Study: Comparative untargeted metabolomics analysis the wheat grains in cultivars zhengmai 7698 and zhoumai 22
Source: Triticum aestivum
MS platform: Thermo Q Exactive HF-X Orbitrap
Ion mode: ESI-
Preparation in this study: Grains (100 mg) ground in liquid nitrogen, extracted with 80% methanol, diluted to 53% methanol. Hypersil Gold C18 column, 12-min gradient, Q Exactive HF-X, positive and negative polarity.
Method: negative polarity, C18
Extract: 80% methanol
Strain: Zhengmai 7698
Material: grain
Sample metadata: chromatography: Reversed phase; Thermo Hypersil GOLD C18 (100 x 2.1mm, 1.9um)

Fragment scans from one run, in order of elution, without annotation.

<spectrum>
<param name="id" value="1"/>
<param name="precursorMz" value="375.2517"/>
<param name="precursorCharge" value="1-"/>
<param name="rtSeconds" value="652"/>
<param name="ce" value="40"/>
<masses>102.9557 112.9845 170.9435 198.1502 214.8794 214.9245 214.9565 238.9315 300.9867 307.2646 359.0179 375.2503</masses>
<heights>100 20 11 2 2 9 2 19 4 36 3 25</heights>
</spectrum>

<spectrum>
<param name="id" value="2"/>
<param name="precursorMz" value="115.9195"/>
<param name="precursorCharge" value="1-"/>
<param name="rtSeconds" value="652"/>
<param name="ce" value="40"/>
<masses>62.5450 69.0367 99.9252 115.9198</masses>
<heights>20 8 20 100</heights>
</spectrum>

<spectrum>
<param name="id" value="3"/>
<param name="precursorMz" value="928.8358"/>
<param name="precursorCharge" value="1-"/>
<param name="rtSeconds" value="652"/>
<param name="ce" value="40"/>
<masses>103.1376 114.0626 138.0717 142.0441 159.0606 224.1104 300.9756 301.0172 383.6537 710.1844 710.3173 820.1785</masses>
<heights>19 19 19 17 21 23 100 42 22 33 24 26</heights>
</spectrum>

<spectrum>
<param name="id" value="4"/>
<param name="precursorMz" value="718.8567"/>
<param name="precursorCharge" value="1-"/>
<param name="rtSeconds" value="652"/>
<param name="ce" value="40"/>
<masses>78.9584 152.9963 255.2354 256.2395 300.9959 380.6674 430.2361 597.7547 709.9904</masses>
<heights>15 13 14 23 100 13 13 12 27</heights>
</spectrum>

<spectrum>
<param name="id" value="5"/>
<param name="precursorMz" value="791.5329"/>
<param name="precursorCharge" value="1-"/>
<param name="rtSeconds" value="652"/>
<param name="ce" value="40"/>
<masses>82.0375 279.2368 300.9610 301.0029 712.9816</masses>
<heights>10 33 17 100 30</heights>
</spectrum>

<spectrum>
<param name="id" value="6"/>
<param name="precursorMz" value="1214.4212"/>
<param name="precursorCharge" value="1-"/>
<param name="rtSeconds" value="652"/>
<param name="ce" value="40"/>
<masses>97.8642 123.0915 173.0376 185.7849 216.1442 279.2329 300.9938 407.1267 1127.3375</masses>
<heights>10 9 10 11 100 15 29 10 14</heights>
</spectrum>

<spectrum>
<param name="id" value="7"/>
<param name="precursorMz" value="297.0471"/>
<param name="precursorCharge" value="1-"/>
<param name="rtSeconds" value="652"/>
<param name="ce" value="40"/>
<masses>51.9464 65.0649 83.9087 92.9275 102.9565 132.9803 149.0086 160.9775 183.0116 220.2384 228.9924 237.0010 237.2697 256.9864 264.9882 276.9904 281.0201 297.0475</masses>
<heights>5 4 4 9 6 6 45 16 5 5 5 5 5 9 18 8 13 100</heights>
</spectrum>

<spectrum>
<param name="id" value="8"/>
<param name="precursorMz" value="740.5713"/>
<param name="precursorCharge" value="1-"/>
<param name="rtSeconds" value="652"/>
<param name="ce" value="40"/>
<masses>78.9579 91.0240 96.9692 97.8964 107.0034 152.9950 154.0002 155.0010 165.8143 279.2332 280.2366 281.2414 300.9749 301.0280 376.1496 460.2803</masses>
<heights>68 2 5 2 3 67 7 6 3 100 74 42 8 4 3 3</heights>
</spectrum>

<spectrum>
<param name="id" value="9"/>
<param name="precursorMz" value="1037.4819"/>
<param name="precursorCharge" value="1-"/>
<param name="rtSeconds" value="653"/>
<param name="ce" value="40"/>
<masses>78.9581 97.8796 138.0696 169.1510 239.8525 279.2353 301.0108 631.2100 833.5269</masses>
<heights>38 27 29 33 34 30 41 29 100</heights>
</spectrum>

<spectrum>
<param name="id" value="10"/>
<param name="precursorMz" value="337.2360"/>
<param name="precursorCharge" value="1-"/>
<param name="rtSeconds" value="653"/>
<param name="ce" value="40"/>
<masses>96.9593 132.9794 189.8608 200.9689 232.9851 269.2489 276.9927 296.9996 301.0021 316.9821 337.2391</masses>
<heights>3 3 2 3 3 100 3 4 17 3 59</heights>
</spectrum>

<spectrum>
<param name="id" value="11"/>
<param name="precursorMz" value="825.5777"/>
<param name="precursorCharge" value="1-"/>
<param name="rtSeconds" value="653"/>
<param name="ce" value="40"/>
<masses>102.0806 248.0721 279.2367 281.2528 301.0035 710.2651</masses>
<heights>13 12 57 47 100 35</heights>
</spectrum>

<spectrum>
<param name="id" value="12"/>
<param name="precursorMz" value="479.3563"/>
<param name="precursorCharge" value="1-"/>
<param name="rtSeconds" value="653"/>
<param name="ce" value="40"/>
<masses>87.0084 161.9429 173.1945 182.0531 206.9002 216.8296 216.8553 274.8877 300.9757 301.0098 337.1901 342.8778 351.2053 365.3811 390.1558 411.3895 479.3570</masses>
<heights>2 2 2 2 7 12 5 2 4 3 6 2 8 3 2 8 100</heights>
</spectrum>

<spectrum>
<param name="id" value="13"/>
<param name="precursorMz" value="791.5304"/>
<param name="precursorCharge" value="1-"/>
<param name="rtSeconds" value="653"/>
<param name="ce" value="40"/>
<masses>158.9167 174.8354 279.2370 300.9656 301.0097 555.2061 711.1188</masses>
<heights>20 17 34 65 100 17 45</heights>
</spectrum>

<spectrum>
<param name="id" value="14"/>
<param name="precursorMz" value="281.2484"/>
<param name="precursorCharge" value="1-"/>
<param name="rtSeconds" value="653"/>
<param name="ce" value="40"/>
<masses>240.9887 260.9994 281.2488</masses>
<heights>2 1 100</heights>
</spectrum>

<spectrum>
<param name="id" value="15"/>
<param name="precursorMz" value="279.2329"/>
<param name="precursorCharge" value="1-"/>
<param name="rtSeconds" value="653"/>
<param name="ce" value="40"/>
<masses>190.9936 211.0002 218.9897 238.9960 259.0027 279.2331</masses>
<heights>1 1 1 1 1 100</heights>
</spectrum>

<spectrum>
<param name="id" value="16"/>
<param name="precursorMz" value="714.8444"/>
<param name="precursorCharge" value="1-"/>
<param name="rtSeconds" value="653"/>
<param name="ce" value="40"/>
<masses>78.9577 152.9952 170.0027 255.2330 297.6900 300.9842 357.0087 710.2095</masses>
<heights>38 37 5 100 5 33 5 11</heights>
</spectrum>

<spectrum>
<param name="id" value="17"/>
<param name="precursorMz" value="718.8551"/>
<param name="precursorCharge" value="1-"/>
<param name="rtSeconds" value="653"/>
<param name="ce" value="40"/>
<masses>95.9088 96.0734 96.8682 110.9264 152.9964 163.0603 192.8721 194.9399 195.8370 255.2349 256.2375 267.1927 300.9711 301.0126 528.8463 710.3141</masses>
<heights>25 25 25 23 33 23 25 24 24 38 51 27 100 52 27 48</heights>
</spectrum>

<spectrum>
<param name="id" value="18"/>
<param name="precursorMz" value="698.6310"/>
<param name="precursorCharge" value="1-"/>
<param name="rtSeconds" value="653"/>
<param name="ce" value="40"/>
<masses>75.0081 118.0513 130.0509 191.1516 300.9679 301.0105 352.0767 374.2979 581.7466 698.6395</masses>
<heights>35 58 43 22 63 86 22 100 23 91</heights>
</spectrum>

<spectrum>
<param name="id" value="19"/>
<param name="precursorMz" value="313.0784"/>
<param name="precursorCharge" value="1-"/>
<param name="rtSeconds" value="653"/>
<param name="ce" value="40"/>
<masses>74.9895 91.0209 93.0006 174.1081 174.9579 176.9609 267.2710 272.9994 300.9711 301.0147</masses>
<heights>28 100 7 4 5 6 9 5 19 14</heights>
</spectrum>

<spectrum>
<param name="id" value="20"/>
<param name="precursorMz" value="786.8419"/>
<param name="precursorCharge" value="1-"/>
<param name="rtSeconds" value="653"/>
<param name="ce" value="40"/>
<masses>61.0884 231.7409 300.9836 436.8268 554.2416 710.2859</masses>
<heights>14 15 100 14 16 32</heights>
</spectrum>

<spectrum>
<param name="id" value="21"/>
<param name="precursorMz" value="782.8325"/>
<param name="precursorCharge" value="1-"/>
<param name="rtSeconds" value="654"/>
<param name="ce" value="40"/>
<masses>67.8888 182.8651 300.9664 301.0087 709.4703</masses>
<heights>16 18 45 100 46</heights>
</spectrum>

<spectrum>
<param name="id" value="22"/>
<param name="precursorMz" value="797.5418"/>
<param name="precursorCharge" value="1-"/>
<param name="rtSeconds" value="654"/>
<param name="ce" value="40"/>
<masses>100.9713 251.9045 301.0064 442.2803 466.5178 709.4499 792.8394</masses>
<heights>16 16 100 17 17 24 18</heights>
</spectrum>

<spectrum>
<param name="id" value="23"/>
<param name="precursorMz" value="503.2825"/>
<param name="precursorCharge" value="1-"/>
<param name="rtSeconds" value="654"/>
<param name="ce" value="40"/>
<masses>99.9251 104.9536 207.9492 216.1732 216.2001 244.1291 293.8732 300.9824 301.0171 503.2841</masses>
<heights>22 6 6 27 20 5 5 15 5 100</heights>
</spectrum>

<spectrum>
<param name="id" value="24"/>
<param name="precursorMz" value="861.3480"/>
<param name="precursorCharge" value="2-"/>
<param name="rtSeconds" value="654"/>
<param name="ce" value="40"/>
<masses>158.9231 162.9170 300.9649 301.0068 456.7837 527.4717 711.3896</masses>
<heights>30 19 34 100 21 26 34</heights>
</spectrum>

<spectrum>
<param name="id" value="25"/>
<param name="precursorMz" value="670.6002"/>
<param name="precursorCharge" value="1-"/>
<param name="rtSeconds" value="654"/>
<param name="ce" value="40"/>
<masses>118.0506 161.1718 183.8317 277.2337 300.9991 374.2976 670.6090</masses>
<heights>28 17 19 18 100 27 24</heights>
</spectrum>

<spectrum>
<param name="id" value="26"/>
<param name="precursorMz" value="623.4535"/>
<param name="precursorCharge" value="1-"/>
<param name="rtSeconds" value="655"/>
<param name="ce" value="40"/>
<masses>217.1785 255.2329 267.2003 300.9884 623.4609</masses>
<heights>15 71 32 100 61</heights>
</spectrum>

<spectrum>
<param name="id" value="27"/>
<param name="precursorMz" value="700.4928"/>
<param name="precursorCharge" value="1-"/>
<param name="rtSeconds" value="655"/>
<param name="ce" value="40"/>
<masses>78.9584 152.9969 241.2169 247.0318 279.2373 300.9883 450.3080 700.4959</masses>
<heights>30 31 100 11 19 88 12 58</heights>
</spectrum>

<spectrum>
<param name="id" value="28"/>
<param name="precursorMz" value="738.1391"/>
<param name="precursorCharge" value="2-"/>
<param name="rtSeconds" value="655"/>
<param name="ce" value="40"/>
<masses>152.9951 279.2330 458.2686</masses>
<heights>28 100 4</heights>
</spectrum>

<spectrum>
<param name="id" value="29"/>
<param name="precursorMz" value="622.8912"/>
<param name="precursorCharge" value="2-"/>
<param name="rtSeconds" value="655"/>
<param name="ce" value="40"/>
<masses>110.7437 156.5011 221.6134 221.6351 221.6561 255.2337 267.1958 293.1779 300.9534 301.0106 332.8975 395.3941 449.8784 576.4910 711.7744</masses>
<heights>22 20 27 45 37 100 60 42 27 38 21 25 18 23 21</heights>
</spectrum>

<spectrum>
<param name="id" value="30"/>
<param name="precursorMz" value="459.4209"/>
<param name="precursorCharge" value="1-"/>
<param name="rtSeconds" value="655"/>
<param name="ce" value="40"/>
<masses>51.0462 51.0493 81.0342 122.0378 152.9960 214.0735 214.0994 300.9953 415.4347 417.4096 459.4207</masses>
<heights>4 1 1 1 1 2 2 1 1 4 100</heights>
</spectrum>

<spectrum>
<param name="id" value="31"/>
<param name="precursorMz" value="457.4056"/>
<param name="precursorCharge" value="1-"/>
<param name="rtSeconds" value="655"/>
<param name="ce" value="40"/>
<masses>70.0059 141.0976 300.9776 325.2514 344.7176 351.3480 399.9546 415.4023 429.3392 457.4059</masses>
<heights>1 1 11 2 2 2 2 3 3 100</heights>
</spectrum>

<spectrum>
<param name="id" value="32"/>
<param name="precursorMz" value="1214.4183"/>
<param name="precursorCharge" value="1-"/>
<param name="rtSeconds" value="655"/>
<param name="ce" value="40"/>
<masses>146.0995 300.9795 368.3700 412.7593 425.3340 592.5954 710.2289 747.5972</masses>
<heights>17 100 16 17 19 20 42 20</heights>
</spectrum>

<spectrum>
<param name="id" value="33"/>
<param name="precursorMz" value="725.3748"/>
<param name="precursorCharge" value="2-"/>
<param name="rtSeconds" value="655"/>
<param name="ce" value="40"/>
<masses>100.9005 112.9844 143.4157 180.9724 190.8065 216.2152 227.9584 248.9607 301.0020 316.9476 356.6116 384.9354 452.9225 632.5616 656.6876 820.4279 1053.7372 1146.0940</masses>
<heights>6 100 5 16 7 54 6 30 13 42 6 26 11 6 6 8 6 6</heights>
</spectrum>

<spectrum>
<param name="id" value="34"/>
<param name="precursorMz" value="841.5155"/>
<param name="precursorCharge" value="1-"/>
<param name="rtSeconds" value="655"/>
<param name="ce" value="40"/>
<masses>64.0703 80.9646 86.0341 138.1629 231.9501 236.0951 300.9818 301.0440</masses>
<heights>20 27 19 30 26 22 100 27</heights>
</spectrum>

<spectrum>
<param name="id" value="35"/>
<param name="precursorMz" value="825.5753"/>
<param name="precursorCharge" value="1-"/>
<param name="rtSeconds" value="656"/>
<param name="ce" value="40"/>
<masses>67.0425 112.8638 137.8765 279.2358 281.2519 301.0061 710.4487 750.6856</masses>
<heights>18 19 19 65 70 100 40 20</heights>
</spectrum>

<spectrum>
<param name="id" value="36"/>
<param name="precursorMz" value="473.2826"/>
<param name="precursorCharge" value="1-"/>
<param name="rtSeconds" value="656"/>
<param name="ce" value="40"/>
<masses>166.9135 205.1590 229.0872 270.0753 300.9927 403.3614 405.3696 457.1916 457.2527 473.2829</masses>
<heights>1 12 1 1 9 2 2 2 5 100</heights>
</spectrum>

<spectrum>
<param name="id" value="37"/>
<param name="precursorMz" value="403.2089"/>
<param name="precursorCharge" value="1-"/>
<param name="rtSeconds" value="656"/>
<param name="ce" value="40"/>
<masses>81.0334 122.0377 300.9951 359.3703 361.3481</masses>
<heights>32 17 23 18 100</heights>
</spectrum>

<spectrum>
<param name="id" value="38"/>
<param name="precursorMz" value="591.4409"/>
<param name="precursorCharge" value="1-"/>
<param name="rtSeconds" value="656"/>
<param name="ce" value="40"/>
<masses>105.0346 112.9844 114.9902 133.0285 180.9745 182.9790 213.2193 248.9634 250.9684 266.0607 279.2346 300.9665 301.0068 311.2279 316.9519 318.9574 576.4193 591.4431</masses>
<heights>4 38 9 27 4 4 3 11 12 3 5 6 10 5 8 8 15 100</heights>
</spectrum>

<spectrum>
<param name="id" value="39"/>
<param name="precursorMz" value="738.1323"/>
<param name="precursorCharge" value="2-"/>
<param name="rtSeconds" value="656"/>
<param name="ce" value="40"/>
<masses>152.9949 213.8524 279.2330 458.2676</masses>
<heights>29 9 100 3</heights>
</spectrum>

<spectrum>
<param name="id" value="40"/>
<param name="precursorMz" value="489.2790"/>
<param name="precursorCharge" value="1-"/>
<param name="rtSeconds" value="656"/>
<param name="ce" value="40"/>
<masses>102.9981 148.9577 213.7858 213.8199 213.8584 213.8925 213.9570 216.9456 283.0785 283.1106 284.9363 300.9714 301.0080</masses>
<heights>2 7 4 10 12 4 2 3 4 100 4 2 3</heights>
</spectrum>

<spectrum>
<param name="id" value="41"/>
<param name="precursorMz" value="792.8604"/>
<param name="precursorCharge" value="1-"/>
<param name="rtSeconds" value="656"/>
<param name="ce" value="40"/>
<masses>112.9859 161.9348 300.9666 301.0083 316.9529 384.9390 518.8885 560.6220 710.0421</masses>
<heights>62 20 51 100 28 23 25 24 43</heights>
</spectrum>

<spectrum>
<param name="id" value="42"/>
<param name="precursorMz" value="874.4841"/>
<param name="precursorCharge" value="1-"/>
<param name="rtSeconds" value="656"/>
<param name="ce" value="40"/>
<masses>108.9630 213.7629 279.2371 300.9883 316.8497</masses>
<heights>18 100 57 97 21</heights>
</spectrum>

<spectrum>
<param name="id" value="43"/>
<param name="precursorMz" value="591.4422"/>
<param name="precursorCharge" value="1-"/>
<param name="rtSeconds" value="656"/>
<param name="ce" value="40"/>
<masses>105.0334 112.9846 114.9889 133.0287 177.0189 180.9719 182.9775 213.7696 248.9605 250.9651 279.2350 300.9904 311.2250 316.9487 318.9545 378.2863 576.4187 591.4427</masses>
<heights>4 54 11 27 5 6 4 44 17 10 4 15 5 6 5 4 20 100</heights>
</spectrum>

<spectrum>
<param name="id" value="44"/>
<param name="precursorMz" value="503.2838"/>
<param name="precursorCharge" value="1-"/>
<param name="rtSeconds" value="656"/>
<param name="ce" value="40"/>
<masses>55.9198 99.9248 115.9204 207.9487 301.0003 441.4345 457.4100 503.2838</masses>
<heights>3 34 7 5 30 3 4 100</heights>
</spectrum>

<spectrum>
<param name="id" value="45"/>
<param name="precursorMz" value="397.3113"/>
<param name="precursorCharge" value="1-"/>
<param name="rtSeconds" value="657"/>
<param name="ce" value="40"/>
<masses>81.0342 90.9333 122.0363 135.0441 146.9243 149.0616 191.1090 192.9307 205.1248 219.1424 233.1576 300.9647 301.0077 355.3069 395.3022 397.3112</masses>
<heights>1 2 3 4 1 1 1 2 1 1 1 1 2 1 1 100</heights>
</spectrum>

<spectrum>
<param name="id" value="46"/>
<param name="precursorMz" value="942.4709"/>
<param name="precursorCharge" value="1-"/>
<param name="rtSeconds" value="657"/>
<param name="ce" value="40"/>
<masses>74.0390 79.0701 112.9856 129.1178 183.1181 183.9331 199.9895 279.2366 300.9681 301.0111 710.9117 738.5215</masses>
<heights>18 21 33 21 19 21 21 83 76 100 57 75</heights>
</spectrum>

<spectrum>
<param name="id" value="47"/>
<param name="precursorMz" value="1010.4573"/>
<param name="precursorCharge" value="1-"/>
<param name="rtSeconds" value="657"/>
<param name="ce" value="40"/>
<masses>112.9851 146.9947 279.2367 289.3174 294.7316 300.9528 301.0026 301.0962 342.9625 391.4165 618.3592 738.5147</masses>
<heights>16 14 44 13 17 28 100 14 14 18 17 26</heights>
</spectrum>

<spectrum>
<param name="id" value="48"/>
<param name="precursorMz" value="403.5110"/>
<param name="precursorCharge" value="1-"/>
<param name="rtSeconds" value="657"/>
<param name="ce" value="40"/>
<masses>81.0334 122.0362 213.8504 300.9911 359.3731 361.3477</masses>
<heights>28 14 50 15 12 100</heights>
</spectrum>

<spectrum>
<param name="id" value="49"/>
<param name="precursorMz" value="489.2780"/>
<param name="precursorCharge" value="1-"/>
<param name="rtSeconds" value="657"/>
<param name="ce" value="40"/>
<masses>148.9577 267.0826 283.0776 283.1106 284.9352 300.0805 300.9631 301.0071</masses>
<heights>5 4 4 100 3 2 4 9</heights>
</spectrum>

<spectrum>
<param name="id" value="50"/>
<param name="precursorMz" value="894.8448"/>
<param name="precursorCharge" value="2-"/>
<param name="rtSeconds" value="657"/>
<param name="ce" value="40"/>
<masses>300.9956 339.5634 710.2466</masses>
<heights>100 12 27</heights>
</spectrum>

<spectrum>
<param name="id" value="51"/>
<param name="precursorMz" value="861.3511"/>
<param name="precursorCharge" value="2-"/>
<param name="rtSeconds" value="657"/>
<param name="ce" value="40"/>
<masses>120.0078 138.7710 156.8333 221.6230 221.6436 300.9815 301.0376 343.9804 350.0757 1156.4447</masses>
<heights>23 25 24 37 54 100 36 24 25 29</heights>
</spectrum>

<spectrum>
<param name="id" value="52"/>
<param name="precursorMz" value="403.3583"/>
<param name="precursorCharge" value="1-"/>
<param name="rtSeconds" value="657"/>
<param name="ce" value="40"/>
<masses>81.0335 122.0374 214.8713 300.9699 359.3738 361.3480 403.3583</masses>
<heights>1 1 3 1 1 5 100</heights>
</spectrum>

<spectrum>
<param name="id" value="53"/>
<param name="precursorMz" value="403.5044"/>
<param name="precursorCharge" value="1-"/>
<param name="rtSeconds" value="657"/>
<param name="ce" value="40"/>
<masses>81.0333 122.0359 300.9858 359.3678 361.3475</masses>
<heights>32 14 17 14 100</heights>
</spectrum>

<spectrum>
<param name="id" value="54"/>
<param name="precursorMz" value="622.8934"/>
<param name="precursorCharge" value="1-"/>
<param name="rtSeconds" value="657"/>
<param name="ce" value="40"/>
<masses>56.0227 196.9184 213.9637 213.9904 255.2350 300.9842</masses>
<heights>12 14 96 100 21 50</heights>
</spectrum>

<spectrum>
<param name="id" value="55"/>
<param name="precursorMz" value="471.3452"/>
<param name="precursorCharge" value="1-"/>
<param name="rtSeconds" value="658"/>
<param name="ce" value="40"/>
<masses>53.0809 100.9329 112.9853 115.9209 121.0846 130.9449 158.9005 184.9302 198.9347 300.9656 301.0071 403.3584 471.3484</masses>
<heights>4 6 10 14 5 21 4 5 15 6 21 100 13</heights>
</spectrum>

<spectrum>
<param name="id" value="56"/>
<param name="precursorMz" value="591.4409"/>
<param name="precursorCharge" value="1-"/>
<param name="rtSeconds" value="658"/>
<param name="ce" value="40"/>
<masses>105.0340 112.9845 114.9899 133.0285 161.9410 180.9736 214.2073 248.9610 250.9653 271.1539 297.0675 300.9755 301.0176 316.9511 318.9561 576.4253 582.8932 591.4438</masses>
<heights>6 83 22 37 6 9 86 37 29 6 7 15 12 15 16 19 5 100</heights>
</spectrum>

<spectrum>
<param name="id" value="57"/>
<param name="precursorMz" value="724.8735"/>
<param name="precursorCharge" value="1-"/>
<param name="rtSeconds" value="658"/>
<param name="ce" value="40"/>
<masses>112.0428 112.9844 172.1921 248.9609 266.2517 300.9856 316.9497 572.9332 607.1382 709.9821</masses>
<heights>11 72 12 23 11 100 22 13 12 31</heights>
</spectrum>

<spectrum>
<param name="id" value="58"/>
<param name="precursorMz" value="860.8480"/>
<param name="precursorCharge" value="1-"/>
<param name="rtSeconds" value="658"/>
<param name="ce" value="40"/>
<masses>62.0111 98.8816 214.1555 214.1820 233.8407 300.9733 352.0177 428.7942</masses>
<heights>8 8 34 100 8 20 8 9</heights>
</spectrum>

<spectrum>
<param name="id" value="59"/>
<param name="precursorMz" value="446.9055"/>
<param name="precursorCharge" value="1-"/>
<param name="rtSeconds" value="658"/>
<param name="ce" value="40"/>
<masses>102.9211 138.1201 146.9604 160.9780 174.9556 208.9772 225.0107 242.9436 301.0017 310.9356</masses>
<heights>2 2 45 2 100 3 7 52 18 7</heights>
</spectrum>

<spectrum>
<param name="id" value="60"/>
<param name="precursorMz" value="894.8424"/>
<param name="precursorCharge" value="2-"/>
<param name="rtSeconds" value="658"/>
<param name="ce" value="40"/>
<masses>159.0491 213.7979 213.8242 249.5946 284.2170 300.9846 328.9141 803.7988 820.7747 1529.1288</masses>
<heights>12 67 100 10 9 46 10 10 10 13</heights>
</spectrum>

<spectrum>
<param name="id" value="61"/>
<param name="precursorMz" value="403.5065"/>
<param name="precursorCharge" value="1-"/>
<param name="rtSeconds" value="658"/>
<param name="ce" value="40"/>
<masses>81.0334 122.0375 300.9702 301.0145 359.3686 361.3482</masses>
<heights>29 12 13 14 16 100</heights>
</spectrum>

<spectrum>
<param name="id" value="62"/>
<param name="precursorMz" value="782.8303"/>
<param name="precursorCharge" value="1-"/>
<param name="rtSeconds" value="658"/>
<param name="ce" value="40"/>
<masses>83.1047 104.9117 120.9762 158.9758 300.9684 301.0127 471.8017 710.3712</masses>
<heights>17 16 16 20 77 100 21 47</heights>
</spectrum>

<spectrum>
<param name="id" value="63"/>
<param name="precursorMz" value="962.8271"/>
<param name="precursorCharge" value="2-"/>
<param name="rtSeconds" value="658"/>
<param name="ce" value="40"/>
<masses>218.5221 229.3600 255.2327 262.0522 272.3403 279.2323 300.9721 301.0160 379.1240 397.1320 481.0114 518.8767 709.9356 916.5964 1165.7976 1192.0637</masses>
<heights>20 20 55 21 23 100 87 60 25 23 20 19 55 26 20 23</heights>
</spectrum>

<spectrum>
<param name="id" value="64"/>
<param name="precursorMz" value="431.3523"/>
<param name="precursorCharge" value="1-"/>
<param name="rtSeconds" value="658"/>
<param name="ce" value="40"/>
<masses>130.9844 158.9778 214.2308 214.2656 226.9652 282.9979 301.0067 403.3622 429.3423</masses>
<heights>42 100 14 21 64 17 16 25 21</heights>
</spectrum>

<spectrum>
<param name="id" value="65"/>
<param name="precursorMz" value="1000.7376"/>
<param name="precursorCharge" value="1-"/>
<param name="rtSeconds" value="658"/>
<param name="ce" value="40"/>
<masses>78.9578 152.9955 279.2330 279.2687 300.9736 301.0146 1000.7386</masses>
<heights>15 4 100 3 5 3 66</heights>
</spectrum>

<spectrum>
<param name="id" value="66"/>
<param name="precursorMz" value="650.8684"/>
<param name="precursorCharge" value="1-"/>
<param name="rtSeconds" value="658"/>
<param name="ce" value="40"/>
<masses>174.9579 300.9820 301.0201 311.8571 398.3264 555.0241</masses>
<heights>52 100 45 32 33 38</heights>
</spectrum>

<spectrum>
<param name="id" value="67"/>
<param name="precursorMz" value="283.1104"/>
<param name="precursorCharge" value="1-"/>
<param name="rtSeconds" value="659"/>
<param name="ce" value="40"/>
<masses>104.9530 150.1454 168.8896 216.9907 223.0018 242.9926 262.9960 267.0790 268.0910 278.8134 283.1106</masses>
<heights>1 1 1 1 1 1 1 9 3 1 100</heights>
</spectrum>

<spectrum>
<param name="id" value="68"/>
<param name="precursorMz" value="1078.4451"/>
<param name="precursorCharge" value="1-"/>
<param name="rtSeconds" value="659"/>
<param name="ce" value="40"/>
<masses>112.9852 159.0420 189.8807 279.2372 300.9694 301.0117 447.0034 452.8580 698.0428 710.2861 738.5193</masses>
<heights>44 35 29 77 100 79 29 33 34 64 35</heights>
</spectrum>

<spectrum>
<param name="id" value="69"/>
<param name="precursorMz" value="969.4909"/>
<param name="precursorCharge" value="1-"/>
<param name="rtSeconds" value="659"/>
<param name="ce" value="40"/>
<masses>92.8713 112.0479 201.1740 300.9722 301.0169 304.8047 436.9466 464.5347 521.9893 712.0981</masses>
<heights>13 14 14 100 57 13 14 13 16 51</heights>
</spectrum>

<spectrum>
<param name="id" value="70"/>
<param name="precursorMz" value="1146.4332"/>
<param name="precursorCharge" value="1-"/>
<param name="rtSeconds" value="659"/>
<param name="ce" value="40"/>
<masses>112.9856 195.1081 279.2356 300.9679 301.0088 301.8883 447.7274 711.1496 806.5147</masses>
<heights>27 23 49 57 100 24 27 30 32</heights>
</spectrum>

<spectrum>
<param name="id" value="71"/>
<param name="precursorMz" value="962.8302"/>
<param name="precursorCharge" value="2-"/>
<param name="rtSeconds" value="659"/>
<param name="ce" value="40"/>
<masses>158.8331 255.2323 256.2358 279.2323 280.2342 300.9955 315.1612 379.1227 397.1359 636.3687 710.6705 746.3714 926.5864 1456.9474</masses>
<heights>12 42 32 60 22 100 11 22 21 18 31 11 12 13</heights>
</spectrum>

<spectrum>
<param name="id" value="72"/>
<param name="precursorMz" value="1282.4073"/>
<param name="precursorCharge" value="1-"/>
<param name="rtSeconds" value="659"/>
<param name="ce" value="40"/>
<masses>279.2332 300.8898 300.9489 301.0097 301.2373 429.4634 713.8267</masses>
<heights>24 22 47 100 22 29 35</heights>
</spectrum>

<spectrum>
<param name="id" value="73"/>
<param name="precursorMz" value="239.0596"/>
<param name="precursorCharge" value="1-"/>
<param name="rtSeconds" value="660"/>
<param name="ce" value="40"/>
<masses>74.9895 91.0206 102.9555 112.9856 222.9939 223.0044 223.0277 239.0621</masses>
<heights>6 8 41 4 3 5 100 3</heights>
</spectrum>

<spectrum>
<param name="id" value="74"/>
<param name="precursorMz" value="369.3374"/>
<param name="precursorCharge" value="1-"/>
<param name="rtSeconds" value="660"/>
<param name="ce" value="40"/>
<masses>56.0479 83.0497 136.9319 164.9282 300.9706 301.0137 323.3347 328.9862 349.0004 369.3389</masses>
<heights>5 5 6 15 24 19 7 5 7 100</heights>
</spectrum>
